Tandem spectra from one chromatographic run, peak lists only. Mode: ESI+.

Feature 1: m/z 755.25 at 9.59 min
mz = 372.84,428.92,510.11,539.02,716.77
RA = 5,14,100,24,4

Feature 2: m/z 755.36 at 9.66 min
mz = 397.95,493.86,510.01,510.77,512.90,550.90,556.25,610.62,639.25,695.91,718.23,719.03,755.14
RA = 19,7,100,20,15,14,21,11,10,11,17,10,86

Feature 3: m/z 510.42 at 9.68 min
mz = 282.05,285.18,285.90,296.64,303.17,305.45,315.47,333.37,357.11,368.39,382.98,393.29,429.21,473.03
RA = 4,100,12,7,5,87,9,7,4,9,8,8,49,6

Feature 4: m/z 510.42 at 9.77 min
mz = 285.34,286.24,289.12,304.54,305.29,305.93,321.13,368.13,383.06,392.17,407.57,429.32,430.16,450.14
RA = 100,7,8,13,40,53,6,12,13,8,6,74,6,5

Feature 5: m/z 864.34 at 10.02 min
mz = 595.08,596.09,691.98,710.11,711.14,749.19,761.26,762.39,816.34,817.47,819.30,846.21,847.23,864.27
RA = 67,20,6,86,42,9,62,10,35,24,7,30,15,100

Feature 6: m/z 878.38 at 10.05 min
mz = 593.06,609.11,723.91,725.08,763.98,775.52,776.17,806.20,807.25,830.07,833.46,834.20,860.64,878.22
RA = 25,5,15,22,5,14,9,100,42,13,8,54,9,14

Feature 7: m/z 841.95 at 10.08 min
mz = 383.13,431.75,483.99,554.93,556.83,571.87,696.66,709.30,723.16,805.98,811.97,823.30,824.16,842.11
RA = 84,29,19,26,21,32,25,21,24,32,20,24,100,26

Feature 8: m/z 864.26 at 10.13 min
mz = 482.01,595.07,596.07,693.22,710.18,711.19,761.25,762.21,816.25,817.48,818.16,846.30,847.20,864.25
RA = 7,76,14,8,100,30,57,18,59,22,12,42,8,96

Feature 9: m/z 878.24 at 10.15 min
mz = 537.01,570.99,593.01,594.06,724.07,725.14,746.99,775.16,806.25,834.15,878.21
RA = 4,3,100,27,48,11,9,5,9,22,49

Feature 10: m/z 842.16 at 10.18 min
mz = 383.11,397.13,443.78,444.78,554.78,557.01,572.18,572.93,651.18,709.20,711.17,798.41,823.05,824.02
RA = 100,32,78,34,41,26,28,27,21,33,25,21,49,80

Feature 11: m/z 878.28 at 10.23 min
mz = 537.09,577.25,593.06,594.07,724.11,725.10,747.07,834.16,878.19
RA = 4,3,100,28,35,12,4,12,53

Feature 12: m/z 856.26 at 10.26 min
mz = 358.92,413.07,443.93,495.00,498.00,512.94,571.02,579.86,598.11,626.26,725.16,753.07,812.33,838.06
RA = 10,21,43,3,28,8,100,6,13,4,27,6,4,59

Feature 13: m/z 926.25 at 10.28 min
mz = 376.69,493.23,649.22,731.18,734.01,761.30,776.22,811.17,812.14,846.32,847.36,847.98,897.74,926.41
RA = 9,9,9,13,8,10,7,95,37,100,52,8,7,25

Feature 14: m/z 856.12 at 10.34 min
mz = 343.83,358.96,413.02,443.90,494.95,497.98,513.06,570.95,579.99,597.94,724.50,725.18,838.10,843.12
RA = 6,7,28,54,5,40,5,100,7,8,5,33,77,6

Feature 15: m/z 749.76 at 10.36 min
mz = 448.92,606.98,623.69,673.98,689.34,704.72,721.07,722.01,731.56
RA = 76,16,16,8,3,100,22,14,29

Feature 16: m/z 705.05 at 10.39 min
mz = 214.87,224.80,252.67,399.84,416.84,435.63,448.84,452.80,454.84,466.85,490.79,650.93,668.87,686.98
RA = 11,16,22,13,64,9,20,82,10,33,27,15,100,59

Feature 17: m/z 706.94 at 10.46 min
mz = 214.77,252.76,416.88,417.93,418.84,448.88,453.73,454.75,466.78,492.76,668.91,670.04,670.93,688.94
RA = 29,18,41,24,37,32,19,100,33,34,32,32,47,53

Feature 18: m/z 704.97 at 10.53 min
mz = 214.76,224.61,252.68,416.89,435.74,448.92,452.81,462.92,466.83,472.82,490.67,650.88,668.84,687.00
RA = 20,10,18,65,15,28,100,16,35,9,20,27,99,44

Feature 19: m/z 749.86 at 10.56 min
mz = 545.09,613.86,667.22,704.11,704.81,711.01,711.95,713.00,717.37,721.09
RA = 8,8,13,18,100,31,5,41,38,16

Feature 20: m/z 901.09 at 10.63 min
mz = 404.61,452.05,531.94,537.05,619.56,742.20,813.86,855.30,856.02
RA = 18,14,11,7,7,6,5,3,100

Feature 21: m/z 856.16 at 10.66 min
mz = 356.87,376.95,404.82,452.02,484.10,498.09,531.93,537.08,643.96,776.19,808.49,810.52,812.10,838.16
RA = 21,17,67,100,95,12,67,81,36,12,11,23,32,77

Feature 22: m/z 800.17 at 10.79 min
mz = 356.92,358.86,441.99,443.85,556.99,693.08,711.07,782.12
RA = 5,5,45,16,28,6,14,100

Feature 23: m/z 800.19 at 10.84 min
mz = 358.97,442.01,443.95,557.01,584.22,692.98,697.12,711.03,782.09
RA = 6,30,17,29,4,5,4,4,100

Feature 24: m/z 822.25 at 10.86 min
mz = 465.74,578.98,580.01,597.06,668.12,669.20,733.20,734.01,804.18,822.23
RA = 3,100,24,4,73,12,22,12,4,74

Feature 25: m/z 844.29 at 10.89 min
mz = 362.72,396.94,447.87,481.98,498.89,517.13,575.06,601.92,632.14,716.93,730.18,741.14,758.99,826.13
RA = 9,17,100,30,7,5,84,13,8,7,5,5,10,79

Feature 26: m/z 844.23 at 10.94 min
mz = 362.78,396.86,429.17,447.89,482.08,574.00,574.97,601.96,640.94,723.05,729.08,741.10,759.06,826.14
RA = 14,24,7,90,25,6,100,12,8,7,13,16,24,97

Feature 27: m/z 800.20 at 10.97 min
mz = 357.07,359.00,441.98,444.06,470.95,550.03,557.10,558.11,580.91,711.06,749.79,754.42,764.11,782.24
RA = 29,5,46,43,7,7,25,8,7,11,7,7,14,100

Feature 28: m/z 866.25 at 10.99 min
mz = 398.90,483.92,541.16,569.57,597.07,598.06,615.12,681.15,707.27,712.10,713.21,724.47,848.00,866.26
RA = 6,8,8,4,100,36,7,4,3,73,32,6,8,75

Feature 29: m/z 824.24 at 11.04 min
mz = 396.99,427.92,479.15,482.02,497.11,528.20,555.03,580.24,582.14,594.13,611.87,691.21,709.11,806.16
RA = 42,53,12,68,22,13,66,10,15,15,33,23,66,100

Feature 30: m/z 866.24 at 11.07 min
mz = 401.01,483.78,597.06,598.14,616.15,638.11,680.98,712.21,713.05,750.41,751.19,752.18,848.21,866.24
RA = 5,10,93,36,5,4,5,100,20,6,5,9,20,53

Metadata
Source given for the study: six distinct collections of cyanobacteria
MS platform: LCQ Classic
Preparation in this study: Cyanobacterial extracts fractionated into nine fractions by polarity; LC-MS/MS on an LCQ Classic.
Data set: Molecular networking as a dereplication strategy-Figure 3
Repository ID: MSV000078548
